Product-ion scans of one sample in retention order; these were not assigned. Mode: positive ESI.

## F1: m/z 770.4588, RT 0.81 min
#m/z	Intensität
339.2314	1.000
770.4568	0.952
283.1690	0.257
415.2101	0.062
119.0856	0.024

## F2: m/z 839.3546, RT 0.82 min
#m/z	Intensität
453.1650	1.000
425.1411	0.903
839.3505	0.472
455.1678	0.182
423.1550	0.110
454.1653	0.102
425.2288	0.090
424.1572	0.063
416.2127	0.040
437.1981	0.039
454.1787	0.030
657.1710	0.027
639.1474	0.022
639.1822	0.022

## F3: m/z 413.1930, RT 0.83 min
#m/z	Intensität
133.0654	1.000
279.1259	0.590
263.1306	0.252
395.1913	0.120
107.0843	0.094
396.2638	0.090
129.0550	0.077
133.1083	0.070
119.0879	0.061
199.1148	0.059
135.0826	0.051
101.1135	0.038
111.0438	0.032
395.2881	0.030
59.0630	0.023
225.1372	0.023

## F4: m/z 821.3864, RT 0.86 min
#m/z	Intensität
437.1931	1.000
407.1830	0.729
453.1672	0.612
821.3809	0.439
407.1379	0.094
804.5774	0.032

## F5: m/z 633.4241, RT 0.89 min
#m/z	Intensität
616.1719	1.000
633.4295	0.333
571.1769	0.057
615.1652	0.046
498.1513	0.036
556.1510	0.033
560.1528	0.026
59.0630	0.025
557.1719	0.021

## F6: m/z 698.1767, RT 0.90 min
#m/z	Intensität
638.1591	1.000
698.1764	0.469
594.1682	0.216
656.1718	0.116
521.1428	0.105
339.2332	0.059
498.1479	0.034
437.1949	0.023

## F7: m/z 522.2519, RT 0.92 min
#m/z	Intensität
449.1491	1.000
393.0862	0.385
505.2200	0.222
337.0245	0.100
385.1625	0.048
260.9904	0.045
105.0706	0.026
466.1739	0.023

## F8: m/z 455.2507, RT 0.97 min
#m/z	Intensität
455.2547	1.000
59.0633	0.204
437.3485	0.066
446.8293	0.045
438.3128	0.038
438.3382	0.038
384.3308	0.038
419.3610	0.032
143.1208	0.028
413.2716	0.014
395.1411	0.013
143.1476	0.011

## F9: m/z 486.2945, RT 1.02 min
#m/z	Intensität
486.3007	1.000
469.2786	0.622
433.3665	0.554
469.3829	0.476
415.3563	0.457
451.3709	0.417
405.3686	0.188
88.1142	0.184
173.1299	0.096
433.3096	0.089
397.3495	0.087
387.3699	0.077
469.3062	0.058
391.3595	0.053
301.2375	0.049
291.2186	0.045
135.0819	0.045
100.1150	0.042
291.2330	0.036
145.0966	0.034
257.1763	0.034
450.3685	0.030

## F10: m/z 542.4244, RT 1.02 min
#m/z	Intensität
230.2476	1.000
525.1761	0.342
525.3950	0.306
184.0715	0.245
469.1167	0.107
524.3155	0.099
173.1550	0.068
159.1354	0.057
59.0512	0.052
507.4070	0.052
217.1774	0.046
104.1079	0.044
524.4047	0.037
413.0551	0.036
275.2241	0.031
115.1106	0.028
133.0885	0.028
540.6900	0.023
100.1117	0.022
86.0962	0.022
161.1152	0.021

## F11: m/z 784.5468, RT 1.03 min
#m/z	Intensität
784.5530	1.000
776.0416	0.029
776.5524	0.021
159.1419	0.021
191.1247	0.018
133.0871	0.017
203.1683	0.013
776.0707	0.013
426.3051	0.012
59.0513	0.012
89.0595	0.011
514.3657	0.010
782.0646	0.008
184.0684	0.008
718.4828	0.008
147.0956	0.007
249.1687	0.007
189.1487	0.006
145.1221	0.005
293.1921	0.005

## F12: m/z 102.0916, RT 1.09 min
#m/z	Intensität
60.0481	1.000
102.0930	0.823
60.0845	0.134
58.0685	0.094
74.0977	0.063
72.0822	0.022

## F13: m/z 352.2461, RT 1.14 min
#m/z	Intensität
74.0984	1.000
352.2495	0.443
335.2790	0.406
195.1210	0.147
303.2270	0.076
133.0831	0.043
334.2205	0.025
131.0912	0.024
177.1109	0.023
89.0599	0.023
85.1028	0.021

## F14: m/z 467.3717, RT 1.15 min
#m/z	Intensität
449.3611	1.000
431.3541	0.871
413.3378	0.772
450.2521	0.305
414.3051	0.219
432.3206	0.156
394.1862	0.149
291.2342	0.143
337.2339	0.136
319.2284	0.134
395.3241	0.128
331.2716	0.107
403.3715	0.097
85.0303	0.096
163.1471	0.096
333.2780	0.092
133.1038	0.087
123.1287	0.083
151.1131	0.082
193.1286	0.081
407.1763	0.076
329.2497	0.068

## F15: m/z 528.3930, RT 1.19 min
#m/z	Intensität
528.3945	1.000
493.3844	0.438
511.3947	0.396
475.3746	0.362
519.8770	0.225
387.2809	0.184
457.3678	0.151
439.3572	0.096
279.2312	0.081
339.2853	0.081
385.2690	0.070
493.3035	0.068
249.1801	0.062
433.3585	0.060
377.3307	0.059
511.2918	0.058
386.2795	0.053
133.0852	0.052
149.1298	0.050
59.0521	0.046
510.2886	0.042
415.3618	0.042

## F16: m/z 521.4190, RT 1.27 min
#m/z	Intensität
184.0730	1.000
503.3323	0.320
185.0758	0.302
104.1080	0.108
124.9999	0.047
105.1109	0.033
86.0976	0.027
338.2763	0.023

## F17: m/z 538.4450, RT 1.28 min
#m/z	Intensität
503.4052	1.000
521.4200	0.331
485.3978	0.280
467.3875	0.176
407.3132	0.073
393.3032	0.073
277.2172	0.059
371.2903	0.055
520.4047	0.052
279.2315	0.047
449.3718	0.039
391.2882	0.033
359.2997	0.033
189.1610	0.029
373.3144	0.029
341.2570	0.024
391.3523	0.024
95.0867	0.023
263.2043	0.022

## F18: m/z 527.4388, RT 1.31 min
#m/z	Intensität
527.4412	1.000
386.2751	0.583
509.2808	0.227
59.0629	0.191
113.0956	0.098
468.2677	0.070
467.2582	0.065
468.2869	0.046
385.2736	0.043
355.2828	0.035
131.0848	0.031
510.3921	0.030
354.2729	0.019
216.0676	0.018
119.0869	0.018
474.3638	0.018
424.2531	0.017

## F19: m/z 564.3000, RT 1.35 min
#m/z	Intensität
547.2682	1.000
564.2982	0.800
413.1967	0.329
119.0863	0.309
529.4202	0.225
279.1246	0.178
133.0653	0.143
461.2000	0.141
503.1865	0.136
547.4348	0.080
427.1569	0.064
520.3366	0.055
493.4106	0.049
511.4223	0.042
546.4140	0.036
277.2201	0.036
433.3272	0.036
519.4074	0.036
279.2321	0.031
261.1133	0.030
443.2900	0.030
546.4008	0.029

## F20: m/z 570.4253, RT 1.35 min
#m/z	Intensität
184.0723	1.000
570.4196	0.720
552.3392	0.360
529.3201	0.161
104.1072	0.108
185.0761	0.101
553.3994	0.096
511.2397	0.092
509.1950	0.091
535.3944	0.089
186.0797	0.086
119.0840	0.057
511.2671	0.051
499.3917	0.051
125.0001	0.043
535.4301	0.041
293.2119	0.039
385.2091	0.038
517.3938	0.037
553.4238	0.034
365.2549	0.034
105.1068	0.033

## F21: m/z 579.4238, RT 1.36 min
#m/z	Intensität
521.3401	1.000
184.0718	0.121
520.3400	0.111
562.2714	0.082
452.1661	0.082
503.3280	0.060
562.2906	0.044
104.1094	0.034
451.1685	0.033
519.3331	0.028
185.0769	0.023
570.9194	0.022

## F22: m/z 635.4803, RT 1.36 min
#m/z	Intensität
600.4174	1.000
514.3446	0.417
618.4294	0.333
344.2509	0.179
343.2477	0.130
513.3417	0.086
257.1755	0.056
428.2709	0.052
258.1772	0.042
542.3754	0.042
171.1012	0.038
427.2734	0.020

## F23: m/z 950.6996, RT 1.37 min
#m/z	Intensität
950.6965	1.000
542.3186	0.198
424.3425	0.107
520.3395	0.068
543.3251	0.030
933.6488	0.021
787.3765	0.018
619.1846	0.012
525.3459	0.011
558.2906	0.011
504.3009	0.011
217.1800	0.010
544.3331	0.009
483.2414	0.008
159.1364	0.008
203.1579	0.006
521.3631	0.006
479.2982	0.005

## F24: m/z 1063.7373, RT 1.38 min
#m/z	Intensität
542.3200	1.000
543.3240	0.887
544.3365	0.334
520.3331	0.157
483.2427	0.094
545.3348	0.055
484.2425	0.044
594.3140	0.044
595.3167	0.036
566.3161	0.035
184.0702	0.034
502.3224	0.033
525.3400	0.031
623.4327	0.028
1027.6921	0.023
527.3422	0.021

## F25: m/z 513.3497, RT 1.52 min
#m/z	Intensität
513.3552	1.000
496.4026	0.736
328.2046	0.639
327.2011	0.489
478.3992	0.329
460.3850	0.197
133.0874	0.171
442.3732	0.145
177.1116	0.110
432.3876	0.083
89.0597	0.071
134.0892	0.054
396.3611	0.052
415.3440	0.048
178.1163	0.044
424.3629	0.039
195.1309	0.033
362.3054	0.029
378.3424	0.028
368.3673	0.027
361.3099	0.027
221.1361	0.024

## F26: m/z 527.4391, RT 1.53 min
#m/z	Intensität
527.4382	1.000
59.0636	0.163
483.1707	0.036
491.3145	0.035
492.4018	0.029
510.3867	0.024
468.2787	0.019
113.0981	0.017
441.2559	0.010
88.1115	0.008
341.1837	0.007

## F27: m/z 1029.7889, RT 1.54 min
#m/z	Intensität
561.4073	1.000
1029.7960	0.137
491.3719	0.126
535.2935	0.030
518.3163	0.029
496.3523	0.026
589.4451	0.026
563.4142	0.025
583.3949	0.023
559.3904	0.023
534.3081	0.021

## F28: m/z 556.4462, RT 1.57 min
#m/z	Intensität
556.4410	1.000
521.4188	0.777
371.2270	0.368
539.4268	0.319
503.4082	0.266
133.0857	0.091
391.3575	0.085
485.3977	0.060
177.1110	0.058
467.3885	0.052
89.0612	0.043
379.2841	0.039
343.2626	0.032
223.1681	0.026
457.4047	0.022
221.1401	0.021
405.3732	0.020
375.3618	0.020
498.3438	0.019
327.1997	0.018
263.2374	0.016

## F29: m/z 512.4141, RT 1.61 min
#m/z	Intensität
512.4153	1.000
327.2016	0.516
495.3984	0.288
133.0864	0.132
477.3920	0.091
177.1127	0.065
459.3832	0.064
89.0611	0.063
441.3761	0.047
431.3858	0.023
221.1393	0.023
239.1486	0.020
283.1727	0.020
367.3593	0.015

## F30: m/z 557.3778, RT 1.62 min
#m/z	Intensität
522.4221	1.000
557.3757	0.721
372.2302	0.592
540.4272	0.592
371.2254	0.455
504.4108	0.390
133.0860	0.217
177.1113	0.116
89.0615	0.113
392.3615	0.105
486.3991	0.075
468.3914	0.062
59.0629	0.054
406.3798	0.052
526.2974	0.051
134.0889	0.049
380.2878	0.044
362.2808	0.043
178.1120	0.043
499.3487	0.043
498.3503	0.042
458.4074	0.041

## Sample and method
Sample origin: Homo sapiens
Sample: clinical group: Sudden Infant Death Syndrome; material: postmortem serum; method: positive mode
Title: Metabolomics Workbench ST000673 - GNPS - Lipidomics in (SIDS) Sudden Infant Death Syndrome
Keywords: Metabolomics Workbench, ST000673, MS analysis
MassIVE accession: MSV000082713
